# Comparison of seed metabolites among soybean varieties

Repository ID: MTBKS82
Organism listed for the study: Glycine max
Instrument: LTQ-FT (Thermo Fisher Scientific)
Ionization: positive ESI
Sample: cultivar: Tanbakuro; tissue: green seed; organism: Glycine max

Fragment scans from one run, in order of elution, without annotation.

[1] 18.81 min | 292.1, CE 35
123.1 100
124.1 7
139.1 94
140.1 5
147.1 8
151.0 27
152.1 2
165.1 44
166.1 5
169.0 3
249.2 1
273.1 19
274.2 3

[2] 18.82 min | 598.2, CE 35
196.4 2
273.1 1
277.1 3
291.2 100
307.3 3
351.5 2
355.7 1
375.5 5
384.3 3
417.4 5
428.3 5
435.0 2
467.4 15
468.4 5
477.4 6
494.2 2
504.5 1
522.4 2
536.4 3
578.4 3
580.4 21
581.3 6

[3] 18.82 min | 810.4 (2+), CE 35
308.4 4
421.3 2
440.3 1
456.3 3
533.2 1
538.4 2
555.2 1
666.1 15
667.1 3
671.5 3
680.0 62
680.9 13
681.5 4
722.6 15
723.5 3
727.7 4
728.6 4
736.6 100
737.5 16
738.2 4
780.3 2
788.1 17
789.0 6
793.3 5
794.1 6
994.5 4
995.7 3
1065.5 9
1066.5 3
1136.7 2
1164.6 22
1165.5 9
1166.7 5
1221.6 7
1222.7 5
1223.6 2

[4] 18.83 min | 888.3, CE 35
270.9 30
472.2 38
562.7 100
581.7 53
605.2 22
730.0 10
852.2 86

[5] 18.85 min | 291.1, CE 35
123.1 92
124.1 6
139.1 100
140.2 6
147.1 9
151.0 24
152.1 2
165.1 44
166.1 5
169.1 2
273.2 18
274.2 1

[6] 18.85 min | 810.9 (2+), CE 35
308.2 4
407.4 1
421.3 2
439.3 2
555.4 2
666.1 22
667.6 2
671.6 2
680.2 62
681.1 11
722.6 17
723.5 5
727.7 6
728.7 2
735.5 2
736.7 100
737.6 19
780.2 2
788.1 16
789.0 4
793.2 7
794.0 6
994.5 4
995.6 3
1065.6 10
1066.6 7
1067.5 2
1136.8 2
1164.6 20
1165.6 11
1166.6 4
1221.6 9
1222.5 7
1223.7 2
1224.6 2
1358.7 2

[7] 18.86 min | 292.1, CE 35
123.0 100
124.1 6
127.2 1
139.1 93
140.1 7
147.1 7
151.0 25
152.0 2
165.1 46
166.1 5
169.0 3
273.1 16
274.1 2

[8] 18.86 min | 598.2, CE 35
195.1 10
230.9 12
291.2 100
305.1 13
316.9 7
343.3 7
351.3 11
368.3 9
407.3 16
421.5 7
423.2 6
435.1 13
438.4 7
449.1 11
450.4 11
453.0 8
467.3 94
468.6 12
469.4 15
474.9 14
481.3 6
482.0 8
485.6 6
486.4 7
504.2 9
508.3 13
514.4 9
526.5 8
551.9 7
562.5 8
565.5 12
571.5 34
574.1 6
579.3 7
580.2 32
580.9 28

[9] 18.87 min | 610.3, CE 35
174.2 3
192.2 2
195.2 14
196.1 2
224.3 2
236.2 6
333.2 1
336.3 1
337.2 1
348.3 3
353.2 1
354.2 1
365.3 11
366.3 5
368.3 12
369.4 2
380.2 2
395.3 3
396.7 10
397.4 94
398.3 21
399.4 4
404.2 2
413.2 1
434.3 3
436.2 12
437.3 3
448.2 100
449.3 24
450.4 3
560.3 1
577.4 21
578.5 9
591.4 3
592.5 3
593.4 1

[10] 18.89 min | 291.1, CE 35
123.1 92
124.1 7
139.1 100
140.1 7
147.2 9
151.0 24
152.1 3
165.2 44
166.1 2
169.1 2
249.1 1
273.1 18
274.2 3

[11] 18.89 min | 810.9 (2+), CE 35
308.3 5
421.4 3
439.3 4
456.3 3
538.4 3
658.0 3
666.1 31
667.2 7
679.8 67
680.6 45
681.5 7
682.7 2
722.8 31
727.7 9
736.5 96
737.2 100
787.9 21
788.6 16
789.4 5
792.9 6
793.6 11
994.6 10
995.5 5
996.7 3
1065.6 15
1066.5 10
1067.5 4
1137.9 2
1164.6 32
1165.6 22
1166.6 8
1221.6 14
1222.7 9
1223.7 3
1358.8 2
1359.8 2

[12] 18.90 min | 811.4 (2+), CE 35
290.7 1
308.2 4
421.0 2
439.3 2
456.1 2
583.1 1
666.1 18
667.3 3
671.5 2
680.1 52
681.0 11
681.9 2
722.7 17
723.6 9
727.9 9
729.2 2
736.6 100
737.6 18
738.6 3
788.2 18
789.1 6
790.1 2
793.2 6
794.1 5
994.5 5
995.6 3
1065.5 7
1066.4 3
1067.5 4
1164.5 26
1165.6 12
1166.6 5
1167.7 1
1221.6 7
1222.5 5
1223.5 4

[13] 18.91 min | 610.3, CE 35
174.1 2
192.2 2
195.1 18
196.2 2
224.4 2
236.1 9
288.2 1
348.2 2
353.4 2
365.4 12
366.4 3
367.7 2
368.3 10
369.3 2
380.3 2
381.3 2
395.3 3
396.6 16
397.3 93
398.4 25
399.4 4
404.3 2
413.3 1
434.3 5
436.2 14
437.3 3
448.3 100
449.3 20
450.4 5
502.8 1
560.5 1
577.3 20
578.4 7
579.5 3
591.3 2
592.3 4

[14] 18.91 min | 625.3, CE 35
195.1 3
196.3 1
209.3 2
238.2 1
281.2 1
294.2 2
322.3 4
324.0 1
353.2 3
354.1 2
363.4 2
364.1 1
368.0 2
381.2 12
382.3 2
385.5 1
386.2 1
395.3 14
396.4 4
411.4 5
412.6 6
413.3 55
414.4 14
422.3 2
448.3 4
450.5 2
575.2 1
591.4 2
592.4 1
593.3 15
594.4 5
597.4 1
605.6 3
607.3 100
608.4 34
609.5 4

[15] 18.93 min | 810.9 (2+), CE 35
308.2 3
421.2 2
439.3 2
456.3 2
626.3 2
666.1 21
667.0 4
671.3 3
679.5 3
680.1 61
681.0 14
722.6 17
723.4 4
724.2 2
727.8 7
728.5 2
736.6 100
737.6 17
780.4 3
788.2 18
789.1 4
792.8 4
793.6 7
994.4 4
995.7 3
1065.5 9
1066.6 6
1067.5 2
1164.6 20
1165.6 11
1166.6 4
1181.7 1
1221.6 9
1222.6 5
1223.6 2
1358.6 2

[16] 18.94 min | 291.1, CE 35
123.1 98
124.1 6
139.1 100
140.2 6
147.1 9
151.1 26
152.2 2
165.1 42
166.2 4
169.1 3
273.1 19
274.2 3

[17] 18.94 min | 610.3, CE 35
174.2 2
192.2 1
195.1 16
196.2 3
224.2 2
236.2 7
336.3 2
337.3 1
348.3 2
353.3 1
365.3 10
366.3 5
367.4 2
368.2 9
369.1 1
380.3 2
381.4 1
395.2 4
397.2 100
398.3 24
399.4 3
404.3 1
413.3 2
434.4 2
436.2 12
437.3 3
448.3 88
449.2 21
450.3 5
503.2 1
577.3 20
578.3 8
579.4 2
591.3 1
592.3 3
593.3 2

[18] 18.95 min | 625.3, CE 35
195.1 3
254.3 2
265.2 1
290.3 1
292.3 1
304.4 1
322.3 4
324.5 1
332.2 1
349.1 2
353.7 4
354.4 2
363.2 3
376.1 1
381.3 9
386.4 1
395.3 20
396.2 4
411.3 13
413.3 52
414.4 11
415.4 1
436.3 3
448.2 4
450.3 3
451.4 1
575.2 2
581.6 2
591.5 1
593.4 15
594.3 5
605.3 5
606.2 1
607.3 100
608.3 40
609.2 3

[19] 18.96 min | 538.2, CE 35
255.2 1
279.1 5
297.1 9
298.2 1
313.2 1
321.1 7
322.2 1
449.3 1
466.9 15
468.2 3
485.1 8
499.7 1
503.1 100
504.0 17
519.0 1
520.3 2

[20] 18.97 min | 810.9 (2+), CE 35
308.3 2
364.4 2
456.3 2
498.2 2
538.3 2
666.2 18
667.0 4
680.1 60
681.1 14
722.3 7
723.1 11
724.1 2
727.7 4
728.4 3
736.6 100
737.6 24
738.4 2
780.1 2
788.1 18
789.1 5
792.8 3
793.5 5
794.1 4
795.4 2
994.4 4
995.5 3
1065.5 10
1066.6 4
1067.7 2
1136.6 2
1164.6 17
1165.6 12
1166.6 4
1221.6 9
1222.7 6
1223.6 2

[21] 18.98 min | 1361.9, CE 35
548.1 9
569.4 29
632.8 4
635.3 7
669.3 10
717.4 19
810.5 5
825.8 8
1003.4 3
1049.4 3
1101.7 4
1162.7 3
1183.7 3
1227.4 5
1254.0 21
1266.5 24
1270.0 7
1277.8 44
1281.5 22
1299.2 86
1305.9 42
1310.3 46
1315.0 7
1316.4 66
1319.6 11
1320.2 3
1323.4 41
1326.8 42
1328.2 34
1329.8 40
1331.3 45
1333.7 71
1337.1 100
1338.4 7
1339.3 5
1341.8 25

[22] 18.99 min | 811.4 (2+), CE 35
308.3 3
456.4 2
510.6 1
538.5 1
611.4 2
665.9 11
666.7 8
671.8 2
672.9 1
680.1 58
681.1 10
682.2 1
715.1 1
722.5 10
723.2 6
728.1 6
736.6 100
737.6 22
738.7 2
788.1 13
789.0 5
793.2 6
794.2 5
994.5 4
995.7 3
1065.5 9
1066.5 3
1067.5 2
1164.5 17
1165.6 13
1166.7 4
1181.8 1
1221.7 8
1222.7 4
1223.4 1
1359.6 2

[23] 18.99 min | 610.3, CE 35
174.2 4
192.3 3
195.1 16
196.2 2
224.2 3
236.2 7
237.2 2
336.2 2
337.2 2
348.3 2
354.4 1
365.2 13
366.3 5
367.3 2
368.3 11
369.3 1
380.2 1
395.4 3
397.2 97
398.3 25
399.4 3
404.3 1
413.4 2
434.3 4
436.2 13
437.3 4
448.3 100
449.3 23
450.3 3
560.4 1
577.3 28
578.4 7
579.5 1
591.3 3
592.4 3
593.3 2

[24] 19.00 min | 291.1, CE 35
123.1 100
124.1 7
139.1 98
140.1 8
146.9 10
151.0 28
152.2 2
165.1 49
166.1 5
169.2 4
249.1 1
272.5 7
273.2 15
274.1 4
284.2 1

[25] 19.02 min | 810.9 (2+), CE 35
308.4 6
456.4 2
626.3 2
665.8 13
666.6 21
667.6 3
680.1 100
681.1 15
691.0 3
713.8 3
722.7 21
723.5 6
727.7 10
728.5 6
736.4 91
737.1 97
738.0 9
779.5 3
780.5 2
787.9 12
788.5 13
789.6 2
792.8 3
793.6 12
794.8 3
994.5 7
995.6 4
1065.6 13
1066.6 9
1067.6 4
1164.6 30
1165.6 16
1166.6 6
1221.5 12
1222.6 7
1223.6 3

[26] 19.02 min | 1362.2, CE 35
688.5 10
739.1 9
992.4 9
1102.2 12
1257.5 17
1280.8 22
1288.1 23
1291.6 23
1300.4 12
1302.0 20
1304.1 46
1305.1 16
1306.7 62
1309.6 28
1312.0 33
1313.5 65
1314.5 28
1316.1 27
1321.4 16
1322.6 31
1323.5 38
1324.2 48
1326.2 39
1328.4 71
1329.6 64
1331.1 83
1331.7 18
1333.6 55
1334.8 15
1335.8 16
1337.1 100
1337.7 17
1338.6 72
1339.9 73
1342.4 18
1346.3 10

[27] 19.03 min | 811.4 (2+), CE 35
308.2 2
421.3 1
456.4 1
538.3 2
555.5 2
609.5 1
626.3 1
666.1 18
667.2 4
671.6 3
680.1 50
681.1 14
714.1 1
722.6 13
723.5 3
724.1 2
727.7 7
728.5 2
736.7 100
737.6 20
738.5 2
788.2 16
789.0 2
789.7 2
793.2 7
794.1 3
994.5 6
995.5 3
1065.5 8
1066.5 5
1164.6 16
1165.6 10
1166.7 4
1221.6 8
1222.6 5
1223.7 3

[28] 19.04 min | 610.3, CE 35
174.2 3
192.2 2
195.1 16
196.3 2
215.2 1
224.1 3
236.2 10
336.1 1
348.2 3
353.3 2
365.3 13
366.3 6
368.3 11
369.3 2
380.2 2
381.3 1
395.3 3
396.6 12
397.3 96
398.3 26
399.3 4
413.6 1
434.3 4
435.5 1
436.2 14
437.2 3
448.2 100
449.2 24
450.3 4
560.4 2
577.3 26
578.4 7
579.3 2
591.3 3
592.4 5
593.4 1

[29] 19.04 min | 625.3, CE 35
195.2 4
209.2 4
254.3 2
294.1 2
304.4 1
320.3 1
321.2 2
322.2 2
324.2 3
350.2 1
353.5 1
354.7 2
363.4 3
364.5 1
381.4 9
382.5 3
395.4 16
396.3 7
411.4 7
413.1 52
414.3 13
436.1 2
448.5 2
450.4 3
451.4 1
495.2 1
562.3 2
566.1 1
575.7 2
592.5 2
593.2 16
594.3 5
597.4 1
607.3 100
608.5 36
609.4 2

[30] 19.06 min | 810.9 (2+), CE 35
308.3 3
421.3 1
439.4 1
456.3 3
538.4 2
609.4 1
665.9 11
666.6 9
680.1 52
680.9 11
681.6 3
722.4 7
723.1 10
727.8 4
728.5 3
736.6 100
737.6 18
779.4 2
788.2 15
789.1 5
792.9 2
793.6 6
794.6 3
994.5 3
995.6 2
1065.5 9
1066.6 5
1067.6 2
1136.6 2
1164.6 18
1165.6 13
1166.7 5
1221.6 9
1222.6 7
1223.6 2
1358.6 1
